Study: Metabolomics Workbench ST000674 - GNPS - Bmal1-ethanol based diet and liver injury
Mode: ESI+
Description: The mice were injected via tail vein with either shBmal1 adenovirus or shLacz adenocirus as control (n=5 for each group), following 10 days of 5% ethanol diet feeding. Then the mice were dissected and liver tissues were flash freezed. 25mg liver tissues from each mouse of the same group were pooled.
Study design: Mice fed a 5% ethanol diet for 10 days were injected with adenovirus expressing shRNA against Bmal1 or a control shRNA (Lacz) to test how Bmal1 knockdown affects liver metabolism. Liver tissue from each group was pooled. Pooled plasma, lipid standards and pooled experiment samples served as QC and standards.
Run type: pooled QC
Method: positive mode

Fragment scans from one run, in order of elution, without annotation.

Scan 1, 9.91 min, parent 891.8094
88.113 <0.117>
89.118 <0.036>
102.128 <0.070>
340.294 <0.033>
573.474 <0.041>
575.508 <0.072>
576.515 <0.059>
577.518 <0.333>
578.521 <0.645>
579.525 <1.000>
580.527 <0.920>
592.492 <0.088>
602.529 <0.044>
603.524 <0.036>
617.510 <0.040>
618.511 <0.130>
874.746 <0.476>
888.787 <0.032>

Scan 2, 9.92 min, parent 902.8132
74.100 <0.036>
88.113 <0.025>
101.109 <0.010>
102.129 <0.200>
184.074 <0.029>
599.491 <0.029>
601.536 <0.010>
603.529 <0.016>
622.488 <0.015>
646.475 <0.008>
787.592 <0.019>
787.618 <0.022>
815.619 <0.020>
815.696 <0.044>
885.690 <0.021>
885.716 <0.010>
885.805 <0.014>
902.807 <1.000>

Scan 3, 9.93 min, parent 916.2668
88.114 <0.389>
89.116 <0.052>
265.252 <0.017>
355.067 <0.040>
372.090 <0.015>
429.087 <0.021>
601.514 <0.067>
602.520 <0.157>
603.530 <0.348>
604.533 <1.000>
605.540 <0.179>
615.489 <0.017>
616.499 <0.076>
617.513 <0.016>
898.750 <0.134>
899.732 <0.022>
899.776 <0.084>
916.271 <0.022>

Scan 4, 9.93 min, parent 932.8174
573.477 <0.037>
585.485 <0.051>
587.504 <0.573>
603.532 <0.030>
610.593 <0.052>
611.503 <0.102>
613.505 <0.030>
617.490 <0.032>
619.554 <0.032>
633.506 <0.037>
635.496 <0.136>
647.497 <0.215>
849.696 <0.069>
850.694 <1.000>
914.824 <0.201>
915.709 <0.062>
915.758 <0.187>
915.803 <0.035>

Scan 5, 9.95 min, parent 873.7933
263.231 <0.032>
572.474 <0.077>
573.483 <0.216>
574.489 <0.601>
575.494 <1.000>
576.497 <0.887>
577.509 <0.341>
578.512 <0.261>
598.491 <0.096>
599.496 <0.289>
600.502 <0.492>
601.509 <0.580>
602.513 <0.493>
603.528 <0.049>
604.527 <0.047>
786.596 <0.110>
838.724 <0.101>
856.737 <0.874>

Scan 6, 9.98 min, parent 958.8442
88.114 <0.037>
132.138 <0.018>
599.492 <0.020>
625.514 <0.040>
625.531 <0.019>
637.496 <0.020>
637.522 <0.044>
639.535 <0.019>
685.517 <0.031>
685.575 <0.026>
857.711 <0.018>
875.714 <0.039>
876.710 <1.000>
876.788 <0.020>
900.704 <0.033>
923.803 <0.018>
941.756 <0.044>
941.833 <0.022>

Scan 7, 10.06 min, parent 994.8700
88.114 <0.570>
116.144 <0.403>
417.376 <0.029>
427.350 <0.027>
429.372 <0.881>
430.380 <0.584>
445.367 <1.000>
446.376 <0.058>
517.482 <0.199>
533.478 <0.073>
548.474 <0.049>
621.459 <0.033>
675.553 <0.072>
697.554 <0.026>
889.722 <0.074>
907.729 <0.194>
907.767 <0.062>
926.707 <0.050>

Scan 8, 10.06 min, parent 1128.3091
207.032 <0.009>
221.084 <0.032>
266.997 <0.005>
281.052 <0.043>
295.102 <0.016>
341.016 <0.026>
355.070 <0.106>
369.120 <0.008>
415.030 <0.014>
429.086 <0.143>
489.050 <0.005>
503.107 <0.030>
577.127 <0.016>
651.145 <0.008>
1111.289 <0.028>
1128.313 <1.000>

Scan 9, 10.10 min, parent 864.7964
59.064 <0.010>
88.114 <0.183>
523.481 <0.008>
524.480 <0.006>
549.490 <0.019>
551.504 <0.107>
577.520 <0.101>
579.535 <0.020>
584.470 <0.007>
585.485 <0.006>
591.498 <0.012>
605.555 <0.015>
763.598 <0.008>
847.725 <0.027>
862.018 <0.006>
864.791 <1.000>

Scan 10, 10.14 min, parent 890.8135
59.065 <0.005>
88.114 <0.181>
575.505 <0.032>
577.519 <0.121>
579.530 <0.181>
589.478 <0.008>
603.535 <0.034>
605.554 <0.012>
617.510 <0.013>
789.629 <0.007>
855.749 <0.006>
873.751 <0.055>
877.724 <0.011>
890.809 <1.000>

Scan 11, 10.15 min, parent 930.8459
60.084 <0.006>
74.099 <0.029>
101.108 <0.005>
102.129 <0.296>
468.360 <0.009>
927.741 <0.006>
927.854 <0.005>
930.842 <1.000>

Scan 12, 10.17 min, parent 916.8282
59.064 <0.006>
88.114 <0.177>
577.518 <0.005>
601.520 <0.014>
603.534 <0.064>
605.550 <0.263>
615.509 <0.005>
617.517 <0.009>
881.765 <0.006>
899.762 <0.049>
916.822 <1.000>

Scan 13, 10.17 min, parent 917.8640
88.114 <0.990>
89.117 <0.092>
575.500 <0.037>
602.528 <0.053>
603.532 <0.090>
604.534 <0.194>
605.549 <0.510>
606.553 <1.000>
618.514 <0.053>
637.427 <0.046>
882.768 <0.029>
900.772 <0.291>

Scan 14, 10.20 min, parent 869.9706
184.075 <0.187>
507.445 <0.124>
549.478 <0.483>
550.477 <0.258>
552.509 <0.129>
570.547 <0.066>
588.593 <0.200>
782.553 <1.000>

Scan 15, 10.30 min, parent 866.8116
59.068 <0.007>
88.114 <0.195>
184.071 <0.005>
523.473 <0.007>
524.484 <0.014>
549.480 <0.009>
550.488 <0.010>
551.503 <0.006>
577.527 <0.013>
579.517 <0.009>
806.729 <0.007>
866.808 <1.000>

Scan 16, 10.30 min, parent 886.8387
261.221 <0.015>
263.235 <0.031>
563.505 <0.041>
573.485 <0.022>
575.501 <0.048>
577.519 <0.017>
587.501 <0.442>
589.517 <1.000>
591.531 <0.130>
599.501 <0.545>
601.517 <0.354>
603.532 <0.045>
613.515 <0.081>
615.530 <0.025>
627.529 <0.031>
851.750 <0.040>
868.847 <0.021>
869.755 <0.349>

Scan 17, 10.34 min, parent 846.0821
88.112 <0.136>
184.070 <0.328>
184.077 <0.197>
265.276 <0.118>
548.587 <0.510>
549.474 <0.681>
758.539 <0.200>
758.597 <1.000>
828.822 <0.209>

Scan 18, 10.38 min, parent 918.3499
611.882 <0.022>
612.884 <0.212>
613.889 <1.000>
614.896 <0.214>
615.894 <0.014>
918.347 <0.804>

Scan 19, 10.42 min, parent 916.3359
610.872 <0.055>
611.878 <0.551>
612.885 <0.502>
613.890 <0.192>
614.895 <0.021>
916.337 <1.000>

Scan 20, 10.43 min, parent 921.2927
88.115 <0.005>
102.127 <0.017>
612.892 <0.008>
612.910 <0.006>
613.893 <0.042>
614.893 <0.188>
615.898 <0.258>
616.900 <0.254>
617.896 <0.014>
633.864 <0.011>
634.857 <0.006>
918.763 <0.006>
921.297 <1.000>

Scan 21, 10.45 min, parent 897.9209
88.116 <0.146>
184.070 <0.150>
537.471 <0.074>
563.508 <0.091>
576.502 <0.150>
577.525 <0.061>
578.527 <0.153>
597.495 <0.093>
598.587 <0.251>
599.503 <0.210>
600.502 <0.214>
600.605 <0.405>
624.498 <0.127>
624.525 <0.127>
782.573 <0.212>
810.597 <1.000>
880.748 <0.113>
880.780 <0.076>

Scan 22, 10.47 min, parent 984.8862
60.084 <0.007>
74.101 <0.006>
88.114 <0.025>
100.113 <0.006>
101.117 <0.005>
102.129 <0.244>
601.511 <0.006>
984.887 <1.000>

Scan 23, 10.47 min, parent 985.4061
88.113 <0.221>
102.128 <0.303>
103.135 <0.021>
506.117 <0.012>
985.405 <1.000>

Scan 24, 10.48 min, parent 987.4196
88.114 <0.129>
89.115 <0.010>
102.130 <0.024>
116.144 <0.042>
829.700 <0.015>
829.720 <0.009>
905.763 <0.050>
987.419 <1.000>

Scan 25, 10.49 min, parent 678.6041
135.116 <0.037>
147.118 <0.028>
159.117 <0.029>
161.128 <0.029>
163.141 <0.041>
175.153 <0.063>
203.177 <0.023>
215.174 <0.054>
257.223 <0.070>
271.232 <0.045>
297.254 <0.070>
369.351 <0.034>
381.350 <1.000>
383.367 <0.151>
580.530 <0.125>
580.549 <0.088>
661.600 <0.023>
678.611 <0.321>

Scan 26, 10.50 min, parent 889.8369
575.504 <0.065>
576.506 <0.127>
577.517 <0.035>
578.525 <0.066>
587.504 <0.036>
588.505 <0.078>
589.517 <0.427>
590.522 <1.000>
591.533 <0.339>
592.537 <0.851>
601.517 <0.398>
602.522 <0.807>
603.536 <0.112>
604.537 <0.263>
615.536 <0.075>
616.537 <0.209>
854.755 <0.030>
872.776 <0.222>

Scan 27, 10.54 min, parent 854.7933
184.071 <0.007>
265.251 <0.006>
550.494 <0.007>
551.501 <0.018>
552.502 <0.070>
553.510 <0.142>
554.511 <0.158>
555.510 <0.102>
577.513 <0.017>
578.520 <0.090>
579.525 <0.218>
580.524 <0.289>
581.528 <0.220>
608.562 <0.012>
609.567 <0.012>
837.756 <0.009>
852.076 <0.006>
854.792 <1.000>

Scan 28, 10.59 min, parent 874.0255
369.349 <0.212>
574.595 <0.250>
575.481 <0.137>
575.513 <0.313>
576.508 <1.000>
576.581 <0.196>
576.615 <0.088>
577.523 <0.196>
578.512 <0.088>
591.541 <0.119>
599.499 <0.250>
600.503 <0.450>
602.497 <0.150>
602.535 <0.140>
758.559 <0.394>
786.601 <0.578>
856.755 <0.155>
856.852 <0.634>

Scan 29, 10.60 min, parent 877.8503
239.237 <0.012>
263.238 <0.012>
265.253 <0.026>
266.256 <0.013>
313.274 <0.016>
339.289 <0.014>
575.502 <0.185>
576.505 <0.337>
577.516 <0.709>
578.519 <1.000>
579.533 <0.168>
580.536 <0.305>
603.532 <0.530>
604.536 <0.891>
605.547 <0.020>
606.551 <0.047>
860.776 <0.087>
874.985 <0.023>

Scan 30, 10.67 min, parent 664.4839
102.128 <0.013>
147.116 <0.019>
161.132 <0.020>
247.245 <0.025>
259.237 <0.039>
367.339 <0.036>
369.352 <1.000>
377.260 <0.047>
495.269 <0.071>
496.263 <0.071>
496.281 <0.071>
551.325 <0.019>
608.407 <0.401>
629.513 <0.127>
629.545 <0.241>
647.551 <0.122>
664.479 <0.265>

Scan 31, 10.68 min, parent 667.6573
135.118 <0.025>
147.118 <0.034>
149.133 <0.016>
161.133 <0.038>
162.137 <0.014>
175.149 <0.020>
189.164 <0.015>
203.180 <0.016>
215.180 <0.015>
233.228 <0.018>
243.211 <0.027>
244.215 <0.018>
257.227 <0.016>
259.242 <0.017>
288.278 <0.014>
369.351 <0.777>
370.355 <1.000>
650.592 <0.013>

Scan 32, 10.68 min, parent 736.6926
88.078 <0.050>
88.114 <0.544>
116.144 <0.067>
179.003 <0.043>
197.153 <0.008>
358.977 <0.011>
369.342 <0.012>
369.376 <0.014>
370.361 <0.023>
431.290 <0.041>
683.566 <0.034>
701.575 <0.158>
701.624 <0.017>
718.578 <0.012>
719.592 <0.016>
719.716 <0.027>
719.754 <0.008>
736.683 <1.000>

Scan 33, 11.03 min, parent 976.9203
59.064 <0.008>
88.114 <0.128>
976.919 <1.000>

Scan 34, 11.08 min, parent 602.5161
88.113 <0.524>
89.066 <0.008>
133.089 <0.021>
298.966 <0.009>
415.255 <0.035>
416.262 <0.028>
417.252 <0.028>
555.252 <0.034>
600.587 <0.017>
602.518 <1.000>

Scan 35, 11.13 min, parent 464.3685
74.099 <0.801>
88.110 <0.045>
88.118 <0.014>
102.131 <0.041>
149.016 <0.026>
165.041 <0.040>
171.138 <0.027>
341.030 <0.052>
342.021 <0.017>
381.200 <0.025>
405.362 <0.019>
429.081 <0.033>
429.363 <0.033>
431.087 <0.080>
447.111 <0.013>
447.309 <0.053>
447.353 <0.027>
464.372 <1.000>

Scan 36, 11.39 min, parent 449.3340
59.063 <1.000>
84.081 <0.021>
88.114 <0.046>
89.120 <0.025>
102.131 <0.030>
167.144 <0.019>
197.125 <0.021>
240.921 <0.012>
283.130 <0.013>
305.164 <0.013>
319.192 <0.020>
328.990 <0.014>
345.136 <0.063>
354.950 <0.021>
362.225 <0.021>
389.044 <0.037>

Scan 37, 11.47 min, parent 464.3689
74.099 <0.921>
88.113 <0.063>
102.129 <0.026>
165.040 <0.022>
171.134 <0.027>
326.982 <0.024>
327.032 <0.020>
341.019 <0.041>
343.014 <0.052>
404.048 <0.022>
429.091 <0.046>
429.219 <0.038>
429.367 <0.020>
431.083 <0.024>
447.109 <0.101>
447.335 <0.043>
447.361 <0.019>
464.373 <1.000>

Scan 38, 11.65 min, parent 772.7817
97.102 <0.026>
111.117 <0.023>
125.133 <0.017>
139.149 <0.018>
184.073 <0.048>
279.231 <0.040>
298.277 <0.026>
375.394 <0.014>
447.423 <0.012>
475.524 <0.420>
492.552 <0.061>
517.503 <0.025>
545.521 <0.013>
571.617 <0.036>
643.639 <0.028>
657.650 <0.014>
755.763 <0.750>
772.789 <1.000>

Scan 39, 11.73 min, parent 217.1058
54.989 <0.047>
71.952 <0.019>
80.952 <0.020>
97.992 <0.054>
98.976 <1.000>
111.045 <0.038>
115.968 <0.044>
116.142 <0.097>
139.073 <0.021>
155.066 <0.090>
157.017 <0.215>
157.104 <0.034>
157.973 <0.034>
158.011 <0.653>
158.991 <0.023>
159.021 <0.068>
175.983 <0.162>
217.104 <0.975>

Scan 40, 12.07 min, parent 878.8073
184.073 <0.020>
551.505 <0.007>
576.505 <0.007>
577.517 <0.235>
578.521 <0.042>
579.531 <0.294>
580.531 <0.010>
581.544 <0.007>
603.535 <0.005>
604.536 <0.030>
605.547 <0.292>
861.779 <0.009>
878.810 <1.000>

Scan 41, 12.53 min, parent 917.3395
611.882 <0.040>
612.884 <0.523>
613.891 <0.281>
614.896 <0.025>
917.344 <1.000>

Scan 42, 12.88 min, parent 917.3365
611.877 <0.041>
612.884 <0.531>
613.890 <0.280>
614.894 <0.025>
832.586 <0.007>
917.344 <1.000>

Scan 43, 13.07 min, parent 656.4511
252.983 <0.055>
281.013 <0.221>
297.006 <0.081>
309.045 <0.645>
325.037 <0.045>
327.055 <0.049>
337.078 <0.116>
339.076 <0.036>
439.373 <0.119>
549.291 <0.186>
579.337 <0.170>
591.372 <1.000>
603.413 <0.035>
609.386 <0.064>
621.417 <0.309>
638.448 <0.033>
639.434 <0.231>
656.457 <0.780>

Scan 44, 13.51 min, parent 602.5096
88.082 <0.007>
88.113 <0.523>
133.087 <0.022>
134.093 <0.014>
177.120 <0.013>
178.110 <0.006>
239.138 <0.007>
284.973 <0.008>
310.197 <0.009>
413.235 <0.034>
417.265 <0.051>
525.199 <0.011>
525.227 <0.022>
537.271 <0.050>
585.308 <0.012>
585.394 <0.023>
585.436 <0.020>
602.514 <1.000>

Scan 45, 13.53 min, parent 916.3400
610.872 <0.032>
611.877 <0.377>
612.883 <0.315>
613.887 <0.121>
614.895 <0.016>
913.419 <0.007>
916.337 <1.000>

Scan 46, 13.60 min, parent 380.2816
88.116 <0.263>
89.064 <0.134>
102.129 <1.000>
133.089 <0.231>
195.121 <0.448>
238.918 <0.050>
240.969 <0.050>
251.045 <0.181>
259.937 <0.068>
259.974 <0.052>
279.092 <0.719>
297.167 <0.069>
320.170 <0.072>
322.115 <0.058>
363.179 <0.061>
363.205 <0.046>
363.313 <0.378>
380.285 <0.086>

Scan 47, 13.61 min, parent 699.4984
120.969 <0.011>
253.249 <0.005>
429.237 <0.010>
579.538 <0.190>
601.515 <0.254>
639.155 <0.016>
699.493 <1.000>

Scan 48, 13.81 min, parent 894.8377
325.100 <0.014>
576.379 <0.013>
577.385 <0.015>
579.533 <0.081>
593.547 <0.031>
607.568 <0.114>
621.579 <0.013>
776.595 <0.012>
807.589 <0.021>
809.583 <0.031>
809.647 <0.034>
828.657 <0.013>
829.659 <0.072>
836.611 <0.024>
836.680 <0.019>
859.708 <0.069>
877.732 <0.021>
894.845 <1.000>

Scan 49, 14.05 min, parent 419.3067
57.072 <0.076>
59.064 <0.032>
71.088 <0.195>
85.104 <0.126>
88.114 <0.165>
89.116 <0.092>
127.150 <0.169>
149.023 <1.000>
257.001 <0.052>
275.165 <0.129>
293.174 <0.145>
314.958 <0.035>
340.947 <0.126>
358.941 <0.142>
358.959 <0.086>
359.173 <0.062>
384.318 <0.038>
402.355 <0.039>

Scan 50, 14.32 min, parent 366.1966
88.114 <0.457>
201.046 <0.117>
223.108 <0.013>
261.967 <0.014>
261.999 <0.023>
263.016 <0.032>
279.093 <1.000>
296.916 <0.034>
305.969 <0.046>
314.921 <0.020>
331.954 <0.024>
348.990 <0.029>
366.198 <0.240>

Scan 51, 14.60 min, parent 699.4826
120.966 <0.007>
429.232 <0.005>
579.533 <0.229>
601.514 <0.292>
639.167 <0.021>
699.491 <1.000>

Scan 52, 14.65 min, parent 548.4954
88.114 <0.034>
102.128 <0.018>
107.050 <0.190>
149.059 <0.412>
163.112 <0.077>
167.070 <0.214>
205.121 <0.045>
219.172 <0.045>
317.103 <0.018>
419.350 <0.926>
475.413 <1.000>
489.255 <0.020>
513.413 <0.012>
531.475 <0.146>
548.501 <0.828>

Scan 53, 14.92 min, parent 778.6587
116.145 <0.075>
193.016 <0.033>
209.011 <0.024>
221.048 <0.199>
237.042 <0.040>
461.293 <0.062>
473.329 <0.285>
489.323 <0.024>
491.337 <0.048>
579.535 <0.021>
713.585 <0.029>
725.609 <0.115>
731.580 <0.031>
743.620 <1.000>
760.641 <0.014>
760.665 <0.014>
761.628 <0.139>
778.655 <0.784>

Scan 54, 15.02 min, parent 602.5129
88.113 <1.000>
133.088 <0.044>
178.120 <0.020>
415.253 <0.031>
416.261 <0.064>
417.258 <0.160>
525.217 <0.093>
537.256 <0.018>
555.254 <0.042>
555.280 <0.036>

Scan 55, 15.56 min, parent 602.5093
88.076 <0.005>
88.114 <0.330>
89.061 <0.005>
133.089 <0.011>
134.087 <0.006>
177.110 <0.009>
416.253 <0.026>
417.262 <0.040>
525.218 <0.029>
537.263 <0.012>
555.253 <0.009>
585.425 <0.018>
602.505 <1.000>

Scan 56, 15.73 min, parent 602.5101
88.081 <0.010>
88.113 <0.350>
133.087 <0.015>
134.090 <0.012>
178.114 <0.012>
284.968 <0.015>
312.961 <0.007>
415.264 <0.015>
416.249 <0.053>
417.258 <0.041>
515.272 <0.011>
525.223 <0.026>
537.266 <0.011>
542.269 <0.008>
555.255 <0.012>
585.448 <0.037>
600.582 <0.008>
602.506 <1.000>

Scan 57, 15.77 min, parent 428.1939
88.114 <0.769>
102.129 <1.000>
211.093 <0.072>
238.974 <0.149>
261.925 <0.069>
264.952 <0.070>
298.934 <0.074>
307.930 <0.087>
327.071 <0.090>
338.849 <0.105>
338.867 <0.118>
343.130 <0.112>
345.970 <0.099>
349.885 <0.093>
356.876 <0.208>
367.934 <0.089>
367.957 <0.068>
409.943 <0.101>

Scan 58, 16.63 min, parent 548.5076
88.113 <0.031>
102.129 <0.021>
107.050 <0.201>
121.065 <0.012>
149.060 <0.443>
163.113 <0.072>
167.070 <0.218>
205.124 <0.040>
219.172 <0.031>
419.353 <0.893>
475.415 <1.000>
489.253 <0.025>
513.419 <0.016>
531.416 <0.023>
531.477 <0.174>
548.502 <0.937>

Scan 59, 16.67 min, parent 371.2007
59.064 <1.000>
88.113 <0.317>
101.061 <0.059>
102.126 <0.089>
105.029 <0.045>
111.043 <0.085>
128.954 <0.100>
129.056 <0.225>
161.029 <0.075>
233.066 <0.168>
241.178 <0.091>
250.801 <0.058>
250.976 <0.070>
266.984 <0.240>
267.007 <0.048>
267.022 <0.192>
311.052 <0.104>
354.174 <0.111>

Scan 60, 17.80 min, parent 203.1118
82.999 <0.944>
101.008 <0.773>
101.950 <0.067>
143.019 <0.186>
143.056 <1.000>
203.112 <0.179>

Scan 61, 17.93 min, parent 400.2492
74.099 <0.107>
74.104 <0.024>
88.076 <0.021>
88.114 <1.000>
164.925 <0.019>
199.064 <0.032>
271.155 <0.016>
278.856 <0.060>
313.238 <0.013>
339.881 <0.042>
341.097 <0.209>
355.104 <0.071>

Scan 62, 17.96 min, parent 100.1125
51.025 <0.008>
53.043 <0.034>
55.058 <0.812>
58.067 <0.027>
59.062 <0.010>
59.068 <0.012>
83.087 <0.743>
83.111 <0.010>
100.114 <1.000>

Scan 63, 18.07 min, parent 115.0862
55.031 <0.168>
55.057 <0.672>
56.052 <0.254>
56.964 <0.342>
57.048 <0.427>
58.058 <0.431>
73.043 <1.000>
74.060 <0.195>
98.064 <0.224>

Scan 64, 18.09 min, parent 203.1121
59.063 <0.020>
83.000 <1.000>
98.978 <0.117>
101.008 <0.933>
119.017 <0.086>
143.021 <0.336>
143.040 <0.094>
143.057 <0.617>
151.077 <0.129>
203.109 <0.643>

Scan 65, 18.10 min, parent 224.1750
58.069 <0.037>
77.041 <0.126>
82.069 <0.030>
91.051 <0.133>
93.072 <0.063>
103.060 <0.017>
123.056 <0.114>
140.082 <0.039>
149.030 <0.080>
164.081 <0.084>
164.115 <0.042>
165.054 <0.358>
165.101 <0.021>
167.994 <0.064>
182.075 <0.022>
182.088 <0.088>
182.129 <0.133>
224.174 <1.000>

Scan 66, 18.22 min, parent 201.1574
59.933 <0.062>
83.000 <0.160>
98.977 <1.000>
99.982 <0.351>
100.035 <0.133>
100.041 <0.071>
100.957 <0.314>
140.004 <0.219>
141.007 <0.141>
141.042 <0.287>
142.042 <0.136>
142.086 <0.068>
143.055 <0.068>
159.081 <0.096>
159.114 <0.144>
159.970 <0.468>
160.041 <0.072>
201.158 <0.908>

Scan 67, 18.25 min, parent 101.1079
55.058 <0.028>
56.060 <0.011>
59.064 <0.590>
60.047 <0.021>
83.007 <0.013>
83.048 <0.007>
84.091 <0.039>
101.109 <1.000>

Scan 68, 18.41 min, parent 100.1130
53.042 <0.054>
54.895 <0.009>
55.057 <0.739>
55.086 <0.009>
59.069 <0.026>
83.087 <0.737>
100.113 <1.000>

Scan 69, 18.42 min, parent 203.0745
82.998 <0.957>
101.009 <1.000>
111.008 <0.070>
119.025 <0.097>
143.014 <0.221>
143.024 <0.195>
143.036 <0.027>
143.057 <0.752>
145.072 <0.107>

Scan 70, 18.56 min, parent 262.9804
82.999 <0.414>
101.010 <0.736>
101.953 <0.071>
104.992 <0.552>
143.021 <0.280>
143.035 <0.063>
143.055 <0.654>
159.060 <0.045>
180.975 <0.083>
203.034 <0.226>
203.074 <0.446>
203.113 <1.000>
220.971 <0.105>

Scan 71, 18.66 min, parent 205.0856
84.001 <0.071>
84.997 <0.394>
88.115 <0.073>
103.008 <0.394>
127.953 <0.176>
145.058 <0.631>
160.111 <0.049>
169.965 <1.000>
170.963 <0.724>
188.097 <0.266>

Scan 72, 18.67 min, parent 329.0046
98.985 <1.000>
162.930 <0.044>
174.989 <0.243>
174.998 <0.204>
176.991 <0.222>
222.880 <0.051>
251.002 <0.108>
253.005 <0.231>
274.847 <0.028>
329.006 <0.838>

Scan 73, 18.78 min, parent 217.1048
54.989 <0.077>
71.954 <0.018>
98.976 <1.000>
114.919 <0.051>
115.964 <0.046>
156.927 <0.027>
157.016 <0.412>
158.013 <0.230>
159.035 <0.027>
173.074 <0.035>
175.987 <0.032>
217.105 <0.285>

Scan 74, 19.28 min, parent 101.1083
55.058 <0.016>
56.060 <0.024>
59.064 <0.562>
60.047 <0.028>
60.083 <0.008>
82.999 <0.006>
83.046 <0.006>
83.087 <0.009>
84.089 <0.041>
101.109 <1.000>
